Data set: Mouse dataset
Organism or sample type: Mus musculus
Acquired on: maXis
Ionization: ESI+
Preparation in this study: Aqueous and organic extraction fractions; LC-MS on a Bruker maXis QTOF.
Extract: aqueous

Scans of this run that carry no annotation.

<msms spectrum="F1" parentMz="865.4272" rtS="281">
<peak_mz>865.434 847.419 747.389 746.372 718.386 675.333 633.284 578.300 563.251 562.254 544.227 529.265 528.261 447.227 435.190 413.238 402.199 371.192 346.153 344.145 334.136 301.152 300.155 263.101 235.106 229.118 185.129 157.134</peak_mz>
<rel_int>0.354 0.191 0.225 0.257 0.155 0.373 0.303 0.146 0.208 0.342 0.230 0.176 0.344 0.259 0.210 0.433 0.239 0.204 0.163 0.644 0.402 0.167 1.000 0.194 0.184 0.312 0.150 0.275</rel_int>
</msms>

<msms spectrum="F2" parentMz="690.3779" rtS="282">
<peak_mz>690.381 657.380 651.287 597.332 561.302 427.191 390.198 364.146 277.119 253.127 249.120 245.132 244.165 244.095 235.109 233.162 229.156 227.103 226.116 212.150 207.112 185.160 183.151 159.109 136.072 129.100 120.079 110.070</peak_mz>
<rel_int>1.000 0.382 0.350 0.329 0.681 0.333 0.343 0.432 0.447 0.408 0.329 0.379 0.853 0.331 0.478 0.345 0.365 0.372 0.517 0.379 0.643 0.350 0.437 0.375 0.370 0.742 0.903 0.464</rel_int>
</msms>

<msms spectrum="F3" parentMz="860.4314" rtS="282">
<peak_mz>729.380 726.387 713.373 712.863 663.334 616.292 599.301 578.283 577.783 497.272 487.251 426.191 416.181 415.177 398.188 354.133 312.158 300.150 279.123 243.137 230.116 229.115 218.149 213.084 201.122 187.106 155.078 129.100</peak_mz>
<rel_int>0.302 0.265 0.408 0.433 0.298 0.408 0.282 0.649 0.788 0.243 0.290 0.416 0.265 0.557 0.233 0.235 0.239 0.257 0.300 0.269 0.296 0.308 0.453 1.000 0.263 0.363 0.233 0.312</rel_int>
</msms>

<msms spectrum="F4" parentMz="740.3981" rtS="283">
<peak_mz>740.401 686.440 685.434 645.342 591.345 590.824 518.226 500.353 388.273 387.269 301.154 300.156 293.113 274.184 217.116 215.135 187.070 186.088 177.098 175.118 171.111 159.093 158.092 137.076 136.075 129.102 120.079 110.071</peak_mz>
<rel_int>0.382 0.304 0.480 0.283 0.233 0.220 0.227 0.244 0.224 0.430 0.308 1.000 0.223 0.279 0.322 0.259 0.361 0.284 0.304 0.520 0.713 0.271 0.309 0.220 0.637 0.226 0.387 0.329</rel_int>
</msms>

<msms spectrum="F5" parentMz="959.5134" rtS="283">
<peak_mz>959.523 950.029 887.530 719.947 681.324 650.273 566.260 548.221 537.198 526.292 480.165 462.163 458.293 445.194 431.228 430.228 357.249 336.121 313.148 308.124 297.188 244.165 228.136 226.155 205.096 187.107 147.112 136.075</peak_mz>
<rel_int>0.564 0.152 0.232 0.164 0.130 0.136 0.146 0.196 0.148 0.193 0.233 0.216 0.231 0.140 0.154 0.403 0.161 0.233 0.173 0.179 0.207 1.000 0.145 0.137 0.158 0.179 0.136 0.304</rel_int>
</msms>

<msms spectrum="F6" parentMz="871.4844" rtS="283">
<peak_mz>871.487 645.340 644.343 643.332 626.316 625.327 557.303 556.310 554.274 494.241 454.191 444.224 443.226 426.216 425.212 401.238 330.140 317.185 316.181 312.129 295.097 268.160 243.138 243.108 229.154 226.084 215.139 213.083</peak_mz>
<rel_int>0.591 0.228 0.364 0.724 0.455 0.272 0.333 0.740 0.240 0.368 0.274 0.419 0.439 0.276 0.732 0.226 0.419 0.270 0.240 1.000 0.417 0.228 0.252 0.766 0.439 0.262 0.268 0.352</rel_int>
</msms>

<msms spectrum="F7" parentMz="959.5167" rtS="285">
<peak_mz>959.516 950.529 911.485 887.508 689.298 681.326 626.354 594.270 593.253 575.247 558.252 557.358 543.324 480.172 468.221 458.294 430.232 421.205 336.119 325.181 290.110 245.167 244.165 212.099 201.120 136.102 136.077 129.101</peak_mz>
<rel_int>0.447 0.130 0.201 0.179 0.137 0.134 0.142 0.138 0.265 0.169 0.130 0.137 0.159 0.197 0.129 0.156 0.263 0.133 0.236 0.149 0.140 0.282 1.000 0.143 0.172 0.144 0.267 0.132</rel_int>
</msms>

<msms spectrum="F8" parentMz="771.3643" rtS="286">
<peak_mz>663.300 659.779 659.284 658.782 658.281 653.298 652.301 636.266 458.202 423.232 405.197 326.147 303.151 302.150 274.154 251.120 227.176 215.139 212.100 199.180 175.118 159.113 155.079 129.101 127.085 120.080 116.070 104.054</peak_mz>
<rel_int>0.089 0.154 0.359 0.826 1.000 0.099 0.193 0.107 0.078 0.119 0.090 0.083 0.168 0.455 0.124 0.119 0.251 0.114 0.103 0.448 0.115 0.079 0.377 0.143 0.111 0.139 0.095 0.103</rel_int>
</msms>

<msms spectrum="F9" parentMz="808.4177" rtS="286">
<peak_mz>754.425 716.298 570.325 502.176 429.237 413.247 413.238 399.223 397.277 369.281 331.165 330.163 328.185 300.157 298.212 231.099 229.153 227.178 213.160 212.102 201.121 187.141 186.163 186.126 185.128 185.092 175.119 157.133</peak_mz>
<rel_int>0.332 0.259 0.196 0.164 0.211 0.172 0.169 0.217 0.220 0.176 0.200 0.278 0.393 0.205 0.375 0.339 0.196 0.194 0.177 0.273 0.273 0.205 0.160 0.189 1.000 0.163 0.245 0.475</rel_int>
</msms>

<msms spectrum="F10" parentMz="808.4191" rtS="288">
<peak_mz>808.418 754.429 717.296 716.302 655.362 512.304 447.204 441.265 441.236 430.241 429.233 414.244 397.284 349.154 330.162 328.185 299.217 298.212 244.132 231.098 227.172 213.159 201.129 187.108 186.130 185.127 175.119 157.133</peak_mz>
<rel_int>0.203 0.238 0.197 0.356 0.232 0.277 0.174 0.238 0.190 0.207 0.198 0.222 0.207 0.181 0.201 0.565 0.385 1.000 0.197 0.259 0.197 0.219 0.255 0.284 0.196 0.889 0.340 0.370</rel_int>
</msms>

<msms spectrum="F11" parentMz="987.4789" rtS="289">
<peak_mz>987.492 984.990 973.451 887.936 887.444 869.908 827.420 627.375 593.317 592.812 531.273 495.257 463.211 429.228 426.164 418.158 403.215 400.147 348.066 330.164 314.208 299.101 295.142 272.171 229.119 217.084 201.124 173.128</peak_mz>
<rel_int>0.590 0.314 0.237 0.292 0.242 0.227 0.264 0.227 0.303 0.255 0.283 0.229 0.224 0.220 0.211 0.244 0.488 0.231 0.218 0.218 0.307 0.283 0.216 1.000 0.248 0.227 0.571 0.891</rel_int>
</msms>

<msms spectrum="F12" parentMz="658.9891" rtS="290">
<peak_mz>646.298 531.281 514.244 481.272 480.275 403.218 282.182 272.171 262.119 255.143 244.162 229.118 216.095 215.139 212.102 211.139 202.126 201.122 199.070 197.125 187.140 183.146 173.126 156.076 136.077 129.100 120.080 101.069</peak_mz>
<rel_int>0.264 0.240 0.153 0.156 0.145 0.241 0.184 0.231 0.191 0.168 0.144 0.224 0.154 0.289 0.168 0.230 0.254 0.364 0.166 0.240 0.323 0.151 1.000 0.147 0.161 0.240 0.194 0.164</rel_int>
</msms>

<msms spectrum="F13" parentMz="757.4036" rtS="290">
<peak_mz>757.406 755.424 754.404 744.474 631.392 479.278 478.776 461.275 461.190 460.197 459.189 431.192 413.182 401.241 347.105 346.107 289.084 286.137 258.144 201.124 187.144 175.116 174.058 143.115 136.073 129.101 120.081 110.071</peak_mz>
<rel_int>0.375 0.115 0.131 0.133 0.102 0.105 0.187 0.116 0.100 0.121 0.417 0.205 0.189 0.103 0.127 1.000 0.428 0.112 0.144 0.101 0.102 0.111 0.302 0.123 0.131 0.153 0.099 0.153</rel_int>
</msms>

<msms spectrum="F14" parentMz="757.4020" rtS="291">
<peak_mz>757.398 754.414 717.307 524.235 479.275 478.778 461.178 460.192 459.189 431.196 397.230 348.101 347.105 346.105 299.171 289.084 259.149 258.143 240.138 215.132 213.084 185.093 175.119 174.056 173.057 146.062 143.119 136.074</peak_mz>
<rel_int>0.449 0.323 0.306 0.215 0.280 0.211 0.205 0.286 1.000 0.238 0.259 0.237 0.343 0.869 0.325 0.855 0.209 0.232 0.277 0.340 0.432 0.226 0.318 0.366 0.291 0.231 0.397 0.303</rel_int>
</msms>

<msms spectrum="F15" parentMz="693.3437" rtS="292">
<peak_mz>621.282 579.300 562.276 376.178 300.194 300.152 285.153 272.168 263.101 245.127 235.109 233.118 229.152 229.116 228.138 217.127 212.109 202.117 201.123 187.106 187.086 186.125 159.091 159.073 157.133 120.079 110.068 104.051</peak_mz>
<rel_int>0.372 0.335 0.359 0.390 0.330 0.786 0.390 0.335 0.810 0.441 0.517 0.448 0.364 0.364 0.383 0.512 0.348 0.330 0.673 0.383 0.438 0.346 0.319 0.314 0.493 1.000 0.478 0.338</rel_int>
</msms>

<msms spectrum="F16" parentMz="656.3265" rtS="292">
<peak_mz>409.180 327.208 300.151 299.132 263.105 261.153 249.125 244.165 233.124 229.118 226.151 215.138 214.116 211.142 201.121 199.110 187.143 186.094 183.148 176.059 174.058 173.126 157.135 146.061 141.103 129.101 120.078 110.070</peak_mz>
<rel_int>0.273 0.333 0.365 0.506 0.481 0.297 0.355 1.000 0.321 0.429 0.282 0.959 0.423 0.479 0.491 0.363 0.953 0.350 0.434 0.316 0.310 0.673 0.310 0.289 0.276 0.882 0.583 0.601</rel_int>
</msms>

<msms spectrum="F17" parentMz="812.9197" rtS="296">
<peak_mz>812.916 810.425 805.449 698.373 692.841 658.788 658.278 612.312 603.308 601.287 555.293 554.305 536.766 332.156 321.166 316.143 300.149 278.153 265.141 262.163 243.126 240.104 229.119 197.128 147.113 136.076 110.070 104.054</peak_mz>
<rel_int>1.000 0.203 0.184 0.213 0.197 0.195 0.329 0.206 0.201 0.197 0.280 0.242 0.233 0.224 0.184 0.224 0.199 0.479 0.221 0.201 0.356 0.188 0.199 0.206 0.208 0.320 0.226 0.251</rel_int>
</msms>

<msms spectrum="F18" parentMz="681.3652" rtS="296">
<peak_mz>679.810 622.032 527.242 477.239 452.209 375.169 360.154 342.213 328.220 310.083 240.137 215.138 207.117 201.126 199.180 199.142 198.121 187.102 175.114 173.126 171.150 171.112 169.094 159.094 155.079 136.073 129.100 120.080</peak_mz>
<rel_int>0.427 0.833 0.318 0.318 0.370 0.312 0.344 0.294 0.315 0.294 0.445 0.698 0.300 0.500 0.411 0.502 0.318 0.300 0.417 0.307 0.521 0.294 0.318 0.297 0.315 0.404 1.000 0.562</rel_int>
</msms>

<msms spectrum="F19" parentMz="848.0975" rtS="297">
<peak_mz>795.921 786.392 756.386 672.309 554.285 530.286 466.273 462.260 445.164 399.188 388.145 340.150 330.169 288.153 270.144 231.098 216.097 213.084 203.100 201.121 197.129 187.138 187.108 187.075 175.117 159.111 159.083 110.066</peak_mz>
<rel_int>0.199 0.213 0.187 0.163 0.175 0.222 0.175 0.190 0.161 0.306 0.181 0.201 0.167 0.199 0.228 0.597 0.184 0.344 0.460 0.262 0.171 0.231 0.639 0.183 0.364 1.000 0.173 0.169</rel_int>
</msms>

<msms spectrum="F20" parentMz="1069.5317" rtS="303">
<peak_mz>1069.526 1033.519 1017.522 1016.503 1015.497 999.492 998.482 997.490 981.479 980.483 979.484 814.919 812.889 812.381 811.887 554.259 539.284 538.277 536.236 519.228 518.225 502.260 502.215 501.215 500.217 480.274 462.262 355.269</peak_mz>
<rel_int>0.160 0.192 0.194 0.256 0.347 0.388 0.357 1.000 0.218 0.266 0.659 0.157 0.159 0.160 0.172 0.185 0.232 0.466 0.555 0.271 0.460 0.287 0.229 0.183 0.769 0.600 0.188 0.165</rel_int>
</msms>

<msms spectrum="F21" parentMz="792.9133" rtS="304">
<peak_mz>661.251 538.278 537.241 536.232 520.264 520.220 519.226 518.221 502.257 501.219 500.214 498.282 482.273 481.280 480.276 463.270 462.263 356.263 355.260 339.262 338.255 337.253 319.243 241.154 161.131 159.115 148.002 126.021</peak_mz>
<rel_int>0.089 0.246 0.089 0.314 0.121 0.078 0.150 0.565 0.127 0.194 0.505 0.095 0.081 0.276 1.000 0.271 0.647 0.102 0.252 0.075 0.112 0.368 0.132 0.087 0.098 0.091 0.141 0.407</rel_int>
</msms>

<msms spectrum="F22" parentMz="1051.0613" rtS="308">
<peak_mz>1016.503 1015.510 998.489 997.491 979.490 560.261 540.277 539.282 538.279 536.257 521.269 520.269 518.223 502.256 498.288 482.279 481.280 480.276 464.271 463.267 462.262 355.262 337.253 159.114 148.003 126.021</peak_mz>
<rel_int>0.054 0.061 0.057 0.105 0.062 0.065 0.057 0.277 1.000 0.042 0.073 0.195 0.060 0.229 0.062 0.078 0.254 0.728 0.046 0.075 0.226 0.058 0.082 0.050 0.057 0.174</rel_int>
</msms>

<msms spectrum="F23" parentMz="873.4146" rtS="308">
<peak_mz>756.335 645.265 644.260 643.251 574.211 573.215 572.216 502.184 501.181 481.277 480.273 473.187 462.262 390.097 389.106 388.095 370.083 355.261 337.257 324.087 298.134 279.132 273.070 256.163 231.170 231.061 158.046 126.019</peak_mz>
<rel_int>0.200 0.129 0.187 0.629 0.101 0.319 1.000 0.233 0.719 0.124 0.249 0.273 0.131 0.072 0.100 0.665 0.106 0.096 0.079 0.074 0.111 0.153 0.150 0.084 0.072 0.212 0.107 0.215</rel_int>
</msms>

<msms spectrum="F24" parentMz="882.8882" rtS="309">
<peak_mz>855.410 812.308 811.305 757.343 756.339 644.256 643.251 573.222 572.217 538.278 502.186 501.179 483.175 480.277 473.185 462.267 438.182 388.097 370.087 361.112 360.100 273.071 256.164 232.066 231.062 203.063 158.042 129.101</peak_mz>
<rel_int>0.103 0.157 0.151 0.129 0.287 0.264 0.648 0.151 0.599 0.128 0.153 0.895 0.098 0.192 0.268 0.124 0.105 1.000 0.180 0.101 0.162 0.369 0.103 0.102 0.263 0.119 0.122 0.100</rel_int>
</msms>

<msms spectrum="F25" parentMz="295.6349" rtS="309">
<peak_mz>274.045 269.117 260.124 252.188 241.003 223.147 223.079 222.979 215.138 204.974 200.995 199.990 197.133 183.111 181.978 176.128 171.114 166.141 165.965 164.966 163.967 157.103 151.079 145.097 141.067 135.120 107.084 105.068</peak_mz>
<rel_int>0.096 0.086 0.074 0.089 0.084 0.129 0.059 0.193 0.086 0.082 0.059 0.151 0.073 0.122 0.492 0.063 0.069 0.059 0.081 0.059 1.000 0.070 0.058 0.089 0.102 0.083 0.058 0.075</rel_int>
</msms>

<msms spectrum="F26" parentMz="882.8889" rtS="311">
<peak_mz>855.399 812.283 811.297 758.347 756.330 643.253 582.245 573.215 572.216 536.265 502.188 501.184 500.203 497.266 496.272 480.273 474.183 473.192 462.274 438.182 388.098 381.159 360.101 353.247 337.252 273.072 250.119 147.113</peak_mz>
<rel_int>0.224 0.239 0.289 0.182 0.201 0.554 0.199 0.395 1.000 0.216 0.325 0.614 0.215 0.171 0.267 0.298 0.285 0.234 0.251 0.347 0.659 0.209 0.193 0.202 0.161 0.437 0.247 0.162</rel_int>
</msms>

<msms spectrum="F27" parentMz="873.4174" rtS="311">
<peak_mz>702.987 644.258 643.254 613.299 574.210 573.221 572.217 538.280 534.205 501.182 496.272 492.803 482.292 481.276 480.276 478.263 474.178 473.185 462.267 455.168 411.249 388.097 337.253 290.133 279.133 215.139 126.021 120.076</peak_mz>
<rel_int>0.145 0.149 0.315 0.163 0.143 0.206 0.582 0.144 0.177 1.000 0.141 0.140 0.148 0.256 0.382 0.238 0.150 0.262 0.374 0.197 0.208 0.470 0.190 0.145 0.206 0.347 0.314 0.134</rel_int>
</msms>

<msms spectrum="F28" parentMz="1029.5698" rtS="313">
<peak_mz>1029.575 516.288 515.283 514.283 499.284 498.281 497.275 496.271 482.279 481.279 480.276 479.265 478.261 463.270 462.265 461.253 460.250 355.261 353.247 337.250 335.236 126.021</peak_mz>
<rel_int>0.049 0.059 0.112 0.426 0.062 0.190 0.334 1.000 0.048 0.185 0.863 0.182 0.506 0.070 0.269 0.056 0.259 0.062 0.078 0.066 0.132 0.127</rel_int>
</msms>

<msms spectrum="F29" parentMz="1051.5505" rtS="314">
<peak_mz>1049.521 558.256 539.276 538.276 537.266 536.263 520.264 519.256 518.251 514.283 502.256 496.274 480.275 478.259 462.259 460.255 411.248 353.246 335.237 148.002 126.019</peak_mz>
<rel_int>0.055 0.046 0.084 0.457 0.272 1.000 0.072 0.062 0.087 0.077 0.055 0.128 0.115 0.133 0.050 0.057 0.120 0.070 0.061 0.050 0.063</rel_int>
</msms>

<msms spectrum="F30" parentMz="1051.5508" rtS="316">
<peak_mz>708.331 558.246 539.275 538.273 537.267 536.264 534.218 520.266 519.250 518.253 515.276 514.283 502.255 496.274 481.279 480.281 478.260 462.277 460.248 412.255 411.247 339.195 335.235 229.153 204.088 197.133 148.004</peak_mz>
<rel_int>0.041 0.060 0.087 0.325 0.301 1.000 0.042 0.062 0.068 0.114 0.050 0.076 0.056 0.192 0.064 0.106 0.070 0.041 0.095 0.041 0.110 0.042 0.053 0.049 0.043 0.048 0.052</rel_int>
</msms>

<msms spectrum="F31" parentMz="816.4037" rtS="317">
<peak_mz>813.479 686.432 685.441 591.325 554.264 552.226 536.261 530.207 502.202 500.353 434.135 410.207 387.273 333.160 332.126 316.065 263.139 240.131 216.097 201.125 199.075 198.088 188.104 175.118 148.006 136.076 129.102 120.080</peak_mz>
<rel_int>0.462 0.354 0.467 0.310 0.325 0.383 0.573 0.299 0.294 0.418 0.526 0.294 0.834 0.285 0.283 0.350 0.305 0.283 1.000 0.372 0.476 0.476 0.438 0.792 0.389 0.524 0.688 0.460</rel_int>
</msms>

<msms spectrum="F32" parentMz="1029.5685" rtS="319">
<peak_mz>1027.533 955.956 770.389 558.241 537.292 516.288 515.284 514.283 498.275 497.274 496.270 481.278 480.275 479.263 478.261 462.266 461.253 460.250 378.167 372.257 355.267 354.252 353.246 337.246 335.234 318.221 173.126 126.021</peak_mz>
<rel_int>0.052 0.050 0.050 0.043 0.044 0.097 0.200 0.413 0.140 0.343 1.000 0.107 0.190 0.182 0.420 0.108 0.108 0.181 0.048 0.078 0.042 0.051 0.106 0.046 0.231 0.043 0.050 0.099</rel_int>
</msms>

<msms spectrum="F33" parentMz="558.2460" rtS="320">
<peak_mz>558.246 556.229 555.241 552.227 537.229 522.225 520.228 513.243 504.208 364.109 336.236 261.159 227.177 213.088 201.122 199.182 185.164 185.092 175.118 173.130 170.047 159.093 148.124 147.107 136.075 130.063 129.099 120.081</peak_mz>
<rel_int>1.000 0.111 0.146 0.065 0.069 0.092 0.120 0.061 0.055 0.055 0.055 0.054 0.081 0.145 0.081 0.061 0.056 0.087 0.061 0.062 0.070 0.076 0.055 0.059 0.055 0.056 0.078 0.064</rel_int>
</msms>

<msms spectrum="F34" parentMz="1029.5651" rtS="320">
<peak_mz>558.248 516.297 515.288 514.285 500.214 498.282 497.277 496.269 481.272 480.274 479.263 478.256 463.267 462.259 460.250 457.203 353.242 343.178 342.176 337.253 336.245 335.236 317.227 302.113 208.060 201.086 173.126 120.082</peak_mz>
<rel_int>0.070 0.139 0.197 0.457 0.121 0.201 0.574 1.000 0.079 0.359 0.162 0.569 0.096 0.154 0.334 0.091 0.168 0.086 0.082 0.087 0.128 0.300 0.079 0.073 0.125 0.069 0.108 0.079</rel_int>
</msms>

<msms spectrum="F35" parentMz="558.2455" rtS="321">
<peak_mz>558.246 556.233 555.724 555.246 552.230 540.237 523.226 522.224 520.221 504.214 416.196 413.689 344.130 335.238 284.097 263.132 256.144 217.089 213.158 213.083 201.118 199.184 185.164 155.085 147.076 130.065 120.080 110.072</peak_mz>
<rel_int>1.000 0.139 0.062 0.069 0.072 0.089 0.061 0.115 0.128 0.071 0.065 0.061 0.092 0.062 0.067 0.066 0.078 0.069 0.074 0.082 0.083 0.081 0.086 0.084 0.094 0.079 0.129 0.065</rel_int>
</msms>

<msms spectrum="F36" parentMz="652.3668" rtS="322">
<peak_mz>628.375 604.379 570.207 552.222 552.185 520.259 442.273 411.224 385.780 373.187 260.106 240.136 233.165 203.067 201.120 197.126 195.114 188.146 187.139 187.109 185.092 175.118 171.111 136.075 129.100 120.080 110.070 102.056</peak_mz>
<rel_int>0.392 0.392 0.625 0.447 0.408 0.375 0.584 0.356 0.399 0.418 0.458 0.387 0.375 0.404 0.425 0.425 0.375 0.366 0.513 0.770 0.364 0.413 0.373 0.580 1.000 0.575 0.832 0.744</rel_int>
</msms>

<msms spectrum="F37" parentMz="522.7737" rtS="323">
<peak_mz>515.799 505.273 504.272 496.265 488.282 487.256 486.263 415.220 403.287 351.229 328.185 312.169 284.121 274.194 273.138 216.101 195.087 187.145 187.108 185.167 175.116 173.129 169.099 148.005 130.052 129.102 120.081 110.072</peak_mz>
<rel_int>0.111 0.233 0.209 0.100 0.121 0.211 0.382 0.144 0.132 0.115 0.134 0.132 0.105 0.159 0.137 0.100 0.321 0.110 0.131 0.189 0.156 0.160 0.173 1.000 0.106 0.110 0.149 0.168</rel_int>
</msms>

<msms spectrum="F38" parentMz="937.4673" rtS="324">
<peak_mz>781.940 681.393 674.876 552.220 536.256 506.235 373.186 260.106 258.106 244.126 243.078 218.134 215.139 201.122 201.083 200.142 197.133 187.142 183.149 183.076 173.127 159.078 155.082 136.073 129.101 126.023 120.080 110.072</peak_mz>
<rel_int>0.265 0.240 0.263 0.309 0.235 0.246 0.443 0.293 0.309 0.237 0.383 0.237 0.430 0.244 0.278 0.227 0.242 0.365 0.239 0.244 0.390 0.231 0.277 0.337 1.000 0.239 0.466 0.388</rel_int>
</msms>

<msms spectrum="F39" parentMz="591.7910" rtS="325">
<peak_mz>572.257 570.240 554.242 553.233 552.229 545.729 537.249 366.129 277.115 258.146 249.160 249.118 244.132 231.108 226.117 218.145 216.097 215.141 213.159 209.101 198.092 187.143 159.111 156.074 136.075 129.101 120.079 102.053</peak_mz>
<rel_int>0.211 0.487 0.471 0.615 1.000 0.294 0.199 0.203 0.258 0.197 0.300 0.306 0.195 0.377 0.343 0.325 0.286 0.205 0.308 0.262 0.223 0.331 0.316 0.199 0.911 0.629 0.531 0.205</rel_int>
</msms>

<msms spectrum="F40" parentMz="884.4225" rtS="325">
<peak_mz>882.417 858.473 846.413 834.720 809.447 778.904 681.988 656.850 587.248 374.236 355.198 342.132 272.166 242.176 240.125 229.156 215.134 211.140 203.139 199.106 187.106 173.129 159.080 136.076 132.099 129.103 120.079 110.072</peak_mz>
<rel_int>0.323 0.210 0.212 0.212 0.267 0.250 0.249 0.218 0.216 0.216 0.229 0.210 0.357 0.252 0.226 0.232 0.254 0.319 0.395 0.210 0.287 0.563 0.317 0.581 0.214 1.000 0.439 0.481</rel_int>
</msms>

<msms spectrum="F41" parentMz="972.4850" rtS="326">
<peak_mz>856.405 855.399 796.995 757.335 756.334 644.254 643.257 629.685 590.801 574.223 573.228 572.218 502.189 501.181 473.185 429.193 388.097 372.170 360.104 355.236 273.070 231.061 173.127 170.055 158.040 136.076 129.101 110.070</peak_mz>
<rel_int>0.190 0.201 0.121 0.180 0.332 0.291 1.000 0.095 0.096 0.109 0.228 0.764 0.136 0.641 0.204 0.121 0.286 0.096 0.146 0.109 0.177 0.115 0.106 0.093 0.099 0.094 0.108 0.096</rel_int>
</msms>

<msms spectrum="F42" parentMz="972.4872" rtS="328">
<peak_mz>969.462 932.275 856.416 855.404 844.429 757.352 756.334 660.323 644.250 643.260 573.222 572.214 554.248 514.218 502.178 501.180 473.181 406.142 388.095 316.180 285.077 229.151 203.066 187.109 185.164 173.129 120.078 101.072</peak_mz>
<rel_int>0.124 0.101 0.189 0.225 0.117 0.244 0.401 0.123 0.336 0.760 0.283 1.000 0.097 0.099 0.173 0.430 0.203 0.116 0.287 0.101 0.097 0.110 0.096 0.109 0.104 0.106 0.128 0.115</rel_int>
</msms>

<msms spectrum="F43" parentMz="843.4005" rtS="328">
<peak_mz>816.395 751.400 750.893 750.399 669.419 668.902 486.308 485.306 434.135 387.267 373.189 339.198 260.107 245.130 226.117 217.133 216.097 215.138 201.124 187.144 175.118 173.127 149.071 136.074 129.102 120.078 110.072 104.052</peak_mz>
<rel_int>0.312 0.714 0.755 0.973 0.323 0.380 0.438 1.000 0.340 0.382 0.600 0.344 0.813 0.409 0.371 0.479 0.726 0.503 0.413 0.696 0.521 0.634 0.348 0.365 0.851 0.679 0.356 0.481</rel_int>
</msms>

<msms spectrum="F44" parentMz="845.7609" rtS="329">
<peak_mz>796.972 751.392 750.896 750.394 685.429 604.885 604.378 486.312 485.307 431.203 373.188 373.144 300.120 260.105 245.129 244.092 243.129 226.114 217.134 215.140 187.142 186.121 175.117 136.076 129.102 120.080 104.053 101.069</peak_mz>
<rel_int>0.220 0.359 0.456 0.534 0.276 0.272 0.226 0.284 0.962 0.223 0.356 0.225 0.236 0.863 0.355 0.266 0.264 0.429 0.704 0.310 0.528 0.269 0.503 0.545 1.000 0.311 0.255 0.291</rel_int>
</msms>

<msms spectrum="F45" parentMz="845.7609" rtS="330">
<peak_mz>813.502 751.400 750.899 750.395 732.953 669.400 486.307 485.305 401.253 373.190 339.204 300.119 298.148 278.112 260.105 245.128 243.133 226.117 217.134 215.140 201.120 187.143 185.090 183.111 159.092 157.135 149.074 129.103</peak_mz>
<rel_int>0.266 0.607 0.900 0.555 0.329 0.288 0.323 1.000 0.253 0.494 0.256 0.274 0.253 0.253 0.835 0.398 0.301 0.308 0.484 0.349 0.295 0.451 0.271 0.272 0.398 0.384 0.294 0.943</rel_int>
</msms>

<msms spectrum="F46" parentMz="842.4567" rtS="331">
<peak_mz>842.464 751.901 751.401 750.895 750.394 697.460 486.316 485.308 401.172 260.193 260.105 245.126 243.134 240.135 226.119 217.131 209.093 201.120 187.144 183.116 173.126 159.088 149.072 136.074 129.102 120.079 110.071 101.069</peak_mz>
<rel_int>0.161 0.207 0.423 0.506 0.412 0.160 0.298 1.000 0.202 0.263 0.306 0.287 0.175 0.175 0.209 0.420 0.175 0.205 0.239 0.156 0.206 0.226 0.172 0.265 0.666 0.218 0.159 0.179</rel_int>
</msms>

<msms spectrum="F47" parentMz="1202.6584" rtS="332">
<peak_mz>1202.669 1071.574 1053.554 775.397 774.402 729.371 676.322 675.317 646.355 645.362 627.329 617.326 604.304 532.275 528.275 486.269 430.265 429.273 417.248 381.209 318.182 281.175 280.166 229.159 229.117 199.104 186.080 120.082</peak_mz>
<rel_int>0.592 0.297 0.250 0.523 0.756 0.208 0.180 0.186 0.244 0.343 0.228 0.213 0.200 0.266 0.315 0.195 0.220 1.000 0.299 0.182 0.492 0.191 0.184 0.175 0.175 0.178 0.259 0.239</rel_int>
</msms>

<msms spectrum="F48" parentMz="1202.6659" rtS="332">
<peak_mz>1202.659 1072.574 1071.593 1053.572 776.449 776.400 775.399 774.399 746.408 676.345 676.313 675.339 646.357 645.361 627.318 546.288 541.294 430.267 429.270 381.202 362.170 358.173 318.182 260.106 242.153 181.098 173.128 171.114</peak_mz>
<rel_int>0.502 0.261 0.245 0.299 0.283 0.319 0.392 0.699 0.277 0.237 0.263 0.243 0.466 0.301 0.273 0.386 0.253 0.329 1.000 0.281 0.235 0.249 0.267 0.432 0.239 0.237 0.277 0.251</rel_int>
</msms>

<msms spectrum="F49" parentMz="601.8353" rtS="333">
<peak_mz>580.229 548.250 528.263 429.291 411.179 362.167 358.185 318.185 284.156 272.176 266.152 251.129 251.106 248.148 243.134 242.154 231.167 229.118 227.065 226.080 201.123 181.098 173.127 171.114 143.118 129.102 120.081 110.070</peak_mz>
<rel_int>0.186 0.206 0.296 0.200 0.237 0.309 0.228 0.355 0.211 0.215 0.219 0.202 0.213 0.237 0.303 0.206 0.285 0.195 0.193 0.248 0.290 0.346 0.368 0.500 0.656 0.257 1.000 0.318</rel_int>
</msms>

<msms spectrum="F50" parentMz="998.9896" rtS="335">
<peak_mz>990.470 929.519 782.450 695.417 554.250 538.261 531.204 480.277 464.279 463.269 462.265 371.241 344.178 338.258 337.251 319.241 284.121 260.104 228.126 215.135 201.121 201.089 173.128 155.083 129.101 126.020 120.078 110.071</peak_mz>
<rel_int>0.153 0.236 0.226 0.218 0.168 0.193 0.201 0.327 0.422 0.222 1.000 0.153 0.166 0.188 0.270 0.207 0.186 0.385 0.175 0.237 0.182 0.186 0.381 0.189 0.226 0.205 0.188 0.182</rel_int>
</msms>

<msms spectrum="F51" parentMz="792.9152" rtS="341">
<peak_mz>560.258 555.243 554.238 539.281 538.277 537.238 536.231 520.267 518.220 502.256 502.220 502.205 501.213 500.210 498.283 481.277 480.275 464.268 463.267 462.265 413.264 338.253 337.251 320.246 319.241 227.141 208.064 126.020</peak_mz>
<rel_int>0.130 0.067 0.179 0.071 0.250 0.047 0.047 0.086 0.139 0.072 0.054 0.063 0.093 0.344 0.107 0.068 0.207 0.088 0.299 1.000 0.044 0.083 0.300 0.043 0.087 0.072 0.059 0.070</rel_int>
</msms>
